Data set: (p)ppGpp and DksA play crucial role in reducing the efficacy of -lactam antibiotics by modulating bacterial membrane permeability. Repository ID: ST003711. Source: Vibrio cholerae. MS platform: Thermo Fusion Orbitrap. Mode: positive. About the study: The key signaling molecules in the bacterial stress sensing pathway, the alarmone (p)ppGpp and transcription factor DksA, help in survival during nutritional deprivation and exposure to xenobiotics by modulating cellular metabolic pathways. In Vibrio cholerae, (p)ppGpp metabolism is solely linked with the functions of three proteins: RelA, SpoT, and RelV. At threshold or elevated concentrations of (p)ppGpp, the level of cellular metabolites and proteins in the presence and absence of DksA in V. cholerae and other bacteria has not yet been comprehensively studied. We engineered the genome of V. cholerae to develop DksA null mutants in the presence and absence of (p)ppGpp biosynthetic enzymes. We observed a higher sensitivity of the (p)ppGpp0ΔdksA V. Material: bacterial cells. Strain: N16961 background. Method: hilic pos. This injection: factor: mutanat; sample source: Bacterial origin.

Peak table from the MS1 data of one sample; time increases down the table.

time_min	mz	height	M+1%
11.96	289.1411	4.9e3	-
11.99	183.1015	4.4e3	-
11.99	252.8627	4.3e3	-
12.02	72.0809	2.4e4	-
12.02	270.8287	6.0e3	-
12.02	125.0710	5.8e3	-
12.02	685.2036	5.2e3	-
12.02	150.0267	4.5e3	-
12.02	221.1384	4.3e3	-
12.05	195.1228	7.8e3	-
12.05	434.7466	5.3e3	-
12.08	408.7229	6.0e3	-
12.08	318.8427	5.5e3	-
12.08	248.7815	4.8e3	-
12.11	372.7462	8.2e3	-
12.11	222.1125	5.9e3	-
12.11	235.1904	5.2e3	-
12.11	134.0812	4.4e3	-
12.14	195.1226	7.8e3	-
12.14	127.1231	4.7e3	-
12.14	380.6725	4.6e3	-
12.20	269.2112	7.2e3	-
12.20	334.7903	6.8e3	-
12.20	270.8849	4.6e3	-
12.20	332.1624	4.3e3	-
12.23	236.8315	5.0e3	-
12.23	223.0965	4.3e3	-
12.23	102.0551	4.3e3	-
12.29	251.1602	5.8e3	-
12.29	406.7437	4.4e3	-
12.32	250.8653	9.1e3	-
12.35	408.7411	4.7e3	-
12.38	98.0714	5.5e3	-
12.38	158.9965	4.7e3	-
12.38	200.1839	4.3e3	-
12.41	290.8004	1.5e4	-
12.41	584.9332	6.7e3	-
12.41	173.9848	6.6e3	-
12.41	219.1743	4.4e3	-
12.44	155.9743	1.6e4	-
12.44	212.8518	1.3e4	-
12.46	195.1227	7.8e3	-
12.46	366.7307	6.0e3	-
12.49	200.0230	5.0e4	-
12.49	209.1537	4.3e3	-
12.52	128.0707	5.3e3	-
12.52	580.7295	4.5e3	-
12.55	168.1496	1.1e4	-
12.55	276.2533	6.3e3	-
12.55	358.7697	4.7e3	-
12.58	136.1050	1.0e4	-
12.58	203.0855	9.6e3	-
12.58	289.2374	8.3e3	-
12.58	276.8188	4.3e3	-
12.58	380.6725	4.3e3	-
12.61	306.2429	6.9e3	-
12.64	158.0965	5.8e3	-
12.64	374.7439	5.1e3	-
12.67	115.0948	3.8e4	-
12.67	239.1489	4.5e3	-
12.67	378.6751	4.4e3	-
12.70	87.0442	4.6e3	-
12.70	429.0889	4.6e3	-
12.73	197.1536	4.3e3	-
12.76	568.6352	4.5e3	-
12.79	195.1228	9.6e3	-
12.82	257.2476	9.0e3	-
12.85	216.8679	1.4e4	-
12.88	136.0618	3.0e4	-
12.88	276.2533	6.6e3	-
12.88	538.1628	4.8e3	-
12.88	86.0602	4.7e3	-
12.88	332.7851	4.6e3	-
12.91	201.0264	5.0e3	-
12.94	546.6533	5.6e3	-
12.97	332.8111	6.9e3	-
12.97	344.7432	4.6e3	-
12.97	470.5792	4.4e3	-
13.00	130.1591	1.7e4	-
13.00	195.1227	7.9e3	-
13.00	270.8849	5.0e3	-
13.03	134.0635	5.2e3	-
13.03	392.2878	4.7e3	-
13.06	123.0917	5.1e3	-
13.11	221.1384	4.3e3	-
13.14	141.0053	5.3e3	-
13.17	168.1231	5.1e3	-
13.20	584.6092	5.2e3	-
13.23	94.9297	3.5e4	-
13.23	304.7480	5.2e3	-
13.23	442.6549	4.7e3	-
13.26	572.6772	6.3e3	-
13.26	426.6943	5.5e3	-
13.26	570.6797	4.7e3	-
13.30	203.0811	2.8e4	-
13.30	203.0855	1.6e4	-
13.35	410.7204	5.7e3	-
13.35	169.1223	5.0e3	-
13.44	195.1227	7.1e3	-
13.47	288.7821	4.4e3	-
13.50	166.0517	4.3e3	-
13.53	276.8316	5.8e3	-
13.53	346.7404	4.3e3	-
13.59	132.1496	2.0e4	-
13.59	195.1227	7.8e3	-
13.59	175.1635	5.8e3	-
13.62	315.2122	5.2e3	-
13.65	596.7031	5.0e3	-
13.68	302.2552	6.6e3	-
13.68	221.1496	6.1e3	-
13.74	174.8960	1.1e4	-
13.74	252.9188	4.6e3	-
13.74	434.7466	4.4e3	-
13.77	136.0618	3.2e4	-
13.83	200.1281	5.4e3	-
13.83	312.7616	4.5e3	-
13.86	252.1806	6.3e3	-
13.86	87.0442	5.1e3	-
13.89	410.6235	5.6e3	-
13.89	408.7409	4.7e3	-
13.89	125.1074	4.6e3	-
13.97	120.9663	4.7e3	-
14.00	195.1225	8.2e3	-
14.03	168.1231	4.8e3	-
14.06	90.0551	7.6e3	-
14.12	684.2032	5.8e3	-
14.12	266.8391	4.5e3	-
14.15	263.2493	8.3e3	-
14.18	195.1228	8.7e3	-
14.21	264.2534	1.7e4	-
14.21	450.7206	4.8e3	-
14.24	470.5793	5.4e3	-
14.24	344.7432	5.1e3	-
14.27	286.7845	5.7e3	-
14.27	306.2720	5.0e3	-
14.27	169.0374	4.9e3	-
14.27	546.6532	4.3e3	-
14.30	103.0755	6.1e4	-
14.30	160.0455	4.9e3	-
14.36	139.1118	5.0e4	-
14.36	123.0554	2.7e4	-
14.36	158.9220	4.4e3	-
14.39	263.2495	8.7e3	-
14.39	172.8514	6.9e3	-
14.39	484.6527	5.9e3	-
14.45	99.1170	9.2e3	-
14.48	215.1258	5.2e3	-
14.48	227.1754	4.4e3	-
14.54	94.9297	3.5e4	-
14.54	482.6556	4.8e3	-
14.57	107.0704	1.7e4	-
14.57	412.6206	4.8e3	-
14.62	458.6291	6.0e3	-
14.65	270.8850	6.0e3	-
14.65	346.7406	4.7e3	-
14.65	406.7436	4.4e3	-
14.68	160.0455	5.1e3	-
14.68	170.1288	4.4e3	-
14.71	394.3469	6.1e3	-
14.71	253.1799	4.5e3	-
14.74	195.1227	8.4e3	-
14.74	309.2466	6.9e3	-
14.77	86.0966	4.3e3	-
14.80	284.7795	5.5e3	-
14.80	127.1118	5.0e3	-
14.89	195.1227	8.6e3	-
14.89	263.2490	7.1e3	-
14.92	97.1013	5.0e3	-
14.92	176.0925	4.3e3	-
15.01	562.6272	4.3e3	-
15.04	263.2494	8.8e3	-
15.04	118.0944	7.4e3	-
15.04	211.1692	4.4e3	-
15.07	94.9297	3.6e4	-
15.07	195.1227	8.1e3	-
15.13	262.9780	5.4e3	-
15.13	200.1839	4.8e3	-
15.13	199.1329	4.8e3	-
15.13	227.1754	4.5e3	-
15.16	508.6792	4.6e3	-
15.19	250.8079	1.1e4	-
15.19	226.1590	6.5e3	-
15.21	122.0813	5.1e4	-
15.21	306.2640	5.3e3	-
15.24	247.2268	2.3e4	-
15.24	312.7616	4.9e3	-
15.27	149.0234	3.9e4	-
15.30	86.0602	4.5e3	-
15.30	426.6944	4.3e3	-
15.36	195.1228	1.0e4	-
15.36	306.2720	4.5e3	-
15.39	289.2738	2.9e4	-
15.39	269.2476	4.9e3	-
15.42	165.0509	2.2e4	-
15.42	234.8914	5.2e3	-
15.42	215.1257	4.3e3	-
15.45	195.1227	8.7e3	-
15.45	318.8428	4.8e3	-
15.45	174.1125	4.3e3	-
15.48	122.0813	5.5e4	7
